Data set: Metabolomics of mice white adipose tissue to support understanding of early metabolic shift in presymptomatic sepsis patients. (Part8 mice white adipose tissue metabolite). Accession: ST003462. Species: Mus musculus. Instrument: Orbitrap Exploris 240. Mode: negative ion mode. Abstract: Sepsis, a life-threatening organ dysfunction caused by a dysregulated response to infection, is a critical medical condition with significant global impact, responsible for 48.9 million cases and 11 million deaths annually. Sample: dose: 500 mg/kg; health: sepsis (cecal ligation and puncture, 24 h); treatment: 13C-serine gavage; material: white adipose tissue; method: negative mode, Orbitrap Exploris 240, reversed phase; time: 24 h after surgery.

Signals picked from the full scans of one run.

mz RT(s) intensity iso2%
164.895 93 4.1e4 -
188.888 93 4.1e4 -
200.933 93 3.8e4 -
199.936 93 3.6e4 -
379.954 93 3.3e4 -
254.015 94 1.9e5 -
287.002 94 1.7e5 -
129.019 94 1.6e5 -
191.020 94 1.6e5 -
335.942 94 1.5e5 -
111.009 94 1.3e5 -
347.025 94 1.2e5 -
142.999 94 1.2e5 -
71.014 94 9.5e4 -
471.935 94 9.1e4 -
208.986 94 8.6e4 -
162.983 94 8.4e4 -
435.958 94 7.6e4 -
306.989 94 6.8e4 -
178.885 94 5.7e4 -
297.874 94 5.2e4 -
272.934 94 4.5e4 -
355.009 94 4.2e4 -
188.913 94 4.2e4 -
219.015 94 4.2e4 -
307.903 94 4.1e4 -
214.861 94 4.1e4 -
453.925 94 4.0e4 -
290.088 94 1.6e5 -
351.861 94 7.9e4 -
353.858 94 7.1e4 -
319.878 94 6.8e4 -
338.891 94 6.4e4 -
435.867 94 6.3e4 -
313.889 94 4.9e4 -
259.816 96 5.2e4 -
115.004 96 4.8e4 -
125.018 97 4.7e4 -
221.902 97 4.5e4 -
91.912 98 6.8e4 -
246.965 98 3.5e4 -
159.860 98 3.0e4 -
133.907 99 9.0e4 -
203.844 99 4.7e4 -
285.853 99 3.8e4 -
217.902 99 3.6e4 -
317.937 100 6.1e4 -
171.879 100 4.0e4 -
319.934 100 3.7e4 -
281.960 100 3.0e4 -
100.934 101 1.2e5 -
199.899 104 1.5e5 -
143.884 104 8.3e4 -
265.890 104 7.0e4 -
155.910 104 4.2e4 -
309.856 104 4.1e4 -
111.020 104 3.6e4 -
216.870 104 3.4e4 -
123.902 105 1.5e5 -
315.864 105 5.0e4 -
145.881 105 4.8e4 -
129.867 106 1.4e5 -
179.936 106 1.1e5 -
123.878 106 9.7e4 -
463.794 106 6.3e4 -
338.859 106 5.9e4 -
352.854 106 5.4e4 -
169.907 106 5.0e4 -
242.887 106 4.8e4 -
136.902 106 4.0e4 -
158.908 106 3.6e4 -
455.787 106 3.1e4 -
163.941 107 1.6e5 -
223.902 107 1.1e5 -
153.913 107 1.0e5 -
213.873 107 1.0e5 -
133.907 107 9.5e4 -
465.787 107 9.2e4 11
656.715 107 7.6e4 -
275.919 107 5.5e4 -
303.913 107 5.4e4 -
461.795 107 4.7e4 -
498.785 107 4.4e4 -
146.935 107 3.7e4 -
117.936 107 3.0e4 -
195.907 107 3.0e4 -
145.941 108 4.9e4 -
482.790 108 3.7e4 -
263.866 108 3.4e4 -
297.827 108 3.3e4 -
611.718 108 3.2e4 -
232.764 108 3.1e4 -
484.789 108 3.0e4 -
336.859 108 1.8e5 -
511.793 108 9.6e4 -
326.830 108 8.5e4 -
453.786 108 6.1e4 -
98.907 108 5.0e4 -
205.936 108 3.7e4 -
180.900 109 1.9e5 -
322.045 109 6.6e4 -
334.838 109 6.1e4 -
248.887 109 4.2e4 -
308.864 109 4.1e4 -
285.909 109 3.4e4 -
126.881 110 1.8e5 -
256.955 110 1.0e5 -
134.988 110 9.4e4 -
262.002 110 8.6e4 -
189.858 110 6.6e4 -
250.965 110 6.2e4 -
185.845 110 6.1e4 -
238.858 110 5.2e4 -
240.937 110 5.0e4 -
153.900 110 4.8e4 -
582.866 110 3.8e4 -
212.882 110 3.7e4 -
270.010 110 3.6e4 -
185.884 110 3.6e4 -
240.855 110 3.3e4 -
217.004 110 3.0e4 -
163.929 110 3.0e4 -
344.866 110 7.9e4 43
257.914 110 7.0e4 -
197.890 110 5.0e4 -
149.887 110 4.7e4 -
193.877 110 4.6e4 -
239.903 111 1.4e5 -
210.885 111 4.7e4 -
103.920 111 4.6e4 -
328.828 111 3.3e4 -
665.215 112 1.3e5 -
711.221 112 1.0e5 -
496.790 112 4.1e4 -
323.029 113 3.2e4 -
416.797 113 3.0e4 -
307.856 114 1.5e5 -
494.790 114 6.2e4 -
203.104 114 3.0e4 -
141.913 115 6.0e4 -
129.936 116 1.4e5 -
293.885 116 9.3e4 -
144.923 116 6.7e4 -
283.856 116 6.6e4 -
173.926 116 6.5e4 -
252.916 116 5.5e4 -
221.947 116 4.3e4 -
119.908 116 4.0e4 -
211.918 117 3.3e4 -
355.910 117 9.5e4 -
321.930 117 9.3e4 -
315.941 117 5.4e4 -
178.880 117 4.2e4 -
325.970 117 3.6e4 -
353.913 118 1.1e5 -
340.943 118 8.0e4 -
395.953 118 5.5e4 -
309.041 118 4.2e4 -
211.831 119 3.6e4 -
189.870 120 1.2e5 -
165.844 120 9.3e4 -
210.879 120 4.7e4 -
177.845 120 4.5e4 -
157.863 120 4.2e4 -
85.947 120 3.9e4 -
119.908 120 3.4e4 -
187.874 121 1.7e5 -
179.842 121 4.5e4 -
320.886 122 3.2e4 -
216.872 122 3.3e4 -
116.928 124 2.0e5 -
100.934 124 1.6e5 -
215.886 125 1.8e5 -
244.968 125 1.5e5 -
155.952 125 9.6e4 -
99.926 125 7.4e4 -
241.974 125 6.7e4 -
199.978 125 6.4e4 -
172.947 125 4.4e4 -
127.957 125 3.7e4 -
169.952 125 3.0e4 -
227.937 125 1.5e5 -
89.027 125 1.3e5 -
377.898 125 1.1e5 34
89.020 125 9.2e4 -
334.880 125 9.0e4 -
367.869 125 7.4e4 -
392.886 125 7.2e4 23
183.947 125 7.0e4 -
267.944 125 6.6e4 -
189.957 125 6.5e4 -
234.976 125 5.7e4 -
264.912 125 5.1e4 -
227.973 125 3.9e4 -
216.894 125 3.9e4 -
306.936 125 3.4e4 -
346.880 126 2.0e5 -
188.949 126 1.9e5 -
268.978 126 1.7e5 -
420.916 126 1.5e5 -
229.972 126 1.5e5 -
229.952 126 1.4e5 17
332.900 126 1.3e5 -
180.917 126 1.2e5 -
144.959 126 1.2e5 -
203.014 126 1.1e5 -
89.028 126 9.5e4 -
376.926 126 8.2e4 -
313.005 126 7.6e4 -
464.943 126 7.4e4 -
188.921 126 7.3e4 -
91.029 126 6.9e4 -
115.021 126 6.5e4 -
179.928 126 6.4e4 -
214.897 126 6.2e4 -
410.888 126 6.1e4 -
89.029 126 6.0e4 -
375.919 126 5.9e4 -
185.963 126 5.9e4 -
87.009 126 5.8e4 -
535.830 126 5.3e4 -
322.872 126 5.2e4 -
221.012 126 4.7e4 -
411.895 126 4.4e4 -
201.038 126 3.8e4 -
390.907 126 3.2e4 -
334.900 126 3.1e4 -
71.014 126 3.1e4 -
233.947 127 1.4e5 -
196.957 127 4.2e4 -
143.952 127 4.1e4 -
223.918 128 1.7e5 -
262.909 128 1.2e5 -
259.910 128 8.1e4 -
169.899 128 7.9e4 -
256.911 128 7.5e4 -
261.910 128 5.5e4 -
258.909 128 4.8e4 -
273.901 128 4.0e4 -
204.993 128 3.8e4 -
336.880 128 3.3e4 -
342.887 128 3.1e4 -
260.909 128 8.2e4 -
225.915 128 6.2e4 -
422.896 128 5.9e4 -
537.808 128 3.8e4 -
217.883 128 3.7e4 -
412.867 128 3.6e4 -
324.851 128 3.0e4 -
379.877 129 9.4e4 29
369.848 129 8.9e4 -
133.906 130 5.3e4 -
371.846 130 3.0e4 -
228.960 131 3.0e4 -
315.864 133 4.0e4 -
123.902 134 1.5e5 -
102.934 134 6.5e4 -
155.910 134 5.6e4 -
85.947 136 5.7e4 -
119.907 136 5.4e4 -
191.020 138 4.8e4 -
133.907 139 9.6e4 -
148.044 140 4.3e4 -
292.966 140 5.2e4 -
344.866 141 6.3e4 -
463.794 142 5.3e4 -
455.787 142 4.5e4 -
216.870 142 4.0e4 -
101.941 143 1.4e5 -
119.908 143 5.2e4 -
104.929 143 3.8e4 -
221.947 143 3.2e4 -
197.890 146 4.3e4 -
157.872 147 1.8e5 -
136.863 147 1.5e5 -
221.842 147 1.3e5 -
187.861 147 6.1e4 -
334.838 147 4.8e4 -
461.795 147 4.5e4 -
98.907 147 4.3e4 -
183.848 147 4.1e4 -
189.858 147 3.7e4 -
248.887 147 3.1e4 -
193.877 147 3.1e4 -
210.884 147 3.0e4 -
178.880 147 3.0e4 -
126.881 148 1.3e5 -
326.830 148 7.8e4 -
256.955 148 7.6e4 -
111.020 148 6.9e4 -
153.900 148 3.8e4 -
255.822 148 7.1e4 -
265.851 149 5.4e4 -
134.988 150 8.9e4 -
208.918 150 4.3e4 -
267.848 150 3.9e4 -
100.934 153 2.0e5 -
238.875 153 1.3e5 -
102.934 156 8.2e4 -
252.900 157 1.8e5 -
254.897 157 1.1e5 -
218.939 157 7.1e4 -
228.968 157 6.9e4 -
290.874 157 6.5e4 -
496.790 157 5.8e4 -
145.941 157 5.1e4 -
300.903 157 3.3e4 -
234.934 157 3.0e4 -
272.958 158 1.4e5 -
298.906 158 5.0e4 -
227.960 158 3.1e4 -
288.877 159 6.4e4 -
123.902 159 1.7e5 -
133.907 162 1.3e5 -
145.881 162 7.1e4 -
171.879 162 5.9e4 -
101.934 162 5.7e4 -
115.921 162 5.3e4 -
163.897 162 5.3e4 -
134.895 162 4.9e4 -
159.860 162 4.2e4 -
216.870 162 4.2e4 -
257.857 162 3.4e4 -
217.871 162 3.1e4 -
123.902 163 1.7e5 -
173.876 168 3.5e4 -
122.025 168 3.4e4 -
129.867 171 1.7e5 -
153.913 171 1.5e5 -
213.873 171 1.2e5 -
123.878 171 1.2e5 -
195.811 171 1.0e5 -
293.885 171 1.0e5 -
165.844 171 8.1e4 -
228.846 171 7.6e4 -
242.887 171 7.3e4 -
157.863 171 5.5e4 -
199.805 171 5.1e4 -
179.842 171 4.1e4 -
177.845 171 4.1e4 -
267.887 171 3.0e4 -
144.923 171 1.8e5 -
189.871 171 1.6e5 -
173.926 171 1.5e5 -
197.808 171 1.4e5 -
119.908 171 1.2e5 -
85.947 171 1.0e5 -
283.856 171 7.6e4 -
99.926 171 5.2e4 -
115.921 171 5.1e4 -
230.843 171 5.1e4 -
134.895 171 4.9e4 -
285.853 171 4.3e4 -
203.844 171 4.0e4 -
130.936 171 3.9e4 -
147.947 171 3.1e4 -
261.851 171 3.0e4 -
102.934 173 7.0e4 -
246.965 173 3.3e4 -
98.907 175 4.0e4 -
123.902 181 1.6e5 -
102.934 182 8.9e4 -
119.908 182 5.2e4 -
192.929 182 5.1e4 -
240.872 182 4.8e4 -
117.929 182 3.6e4 -
133.907 183 1.1e5 -
248.904 183 8.8e4 -
352.854 183 7.9e4 -
161.926 183 3.2e4 -
150.876 188 3.7e4 -
255.861 191 3.1e4 -
143.884 192 9.9e4 -
119.908 192 6.4e4 -
216.871 192 3.7e4 -
295.882 192 3.6e4 -
119.907 198 4.9e4 -
242.078 200 6.7e4 -
137.036 200 4.7e4 -
136.902 207 5.3e4 -
484.789 207 3.8e4 -
453.786 209 7.6e4 -
123.902 210 1.7e5 -
133.907 210 1.1e5 -
309.856 210 5.1e4 -
227.901 210 3.7e4 -
119.907 213 9.6e4 -
101.934 213 5.9e4 -
134.895 213 5.6e4 -
115.921 213 5.5e4 -
163.897 213 5.3e4 -
99.926 213 3.9e4 -
151.897 213 3.9e4 -
102.934 216 8.3e4 -
498.785 220 6.0e4 -
482.790 220 4.6e4 -
611.718 220 4.0e4 -
656.715 221 1.1e5 -
500.785 221 4.7e4 -
216.870 222 4.3e4 -
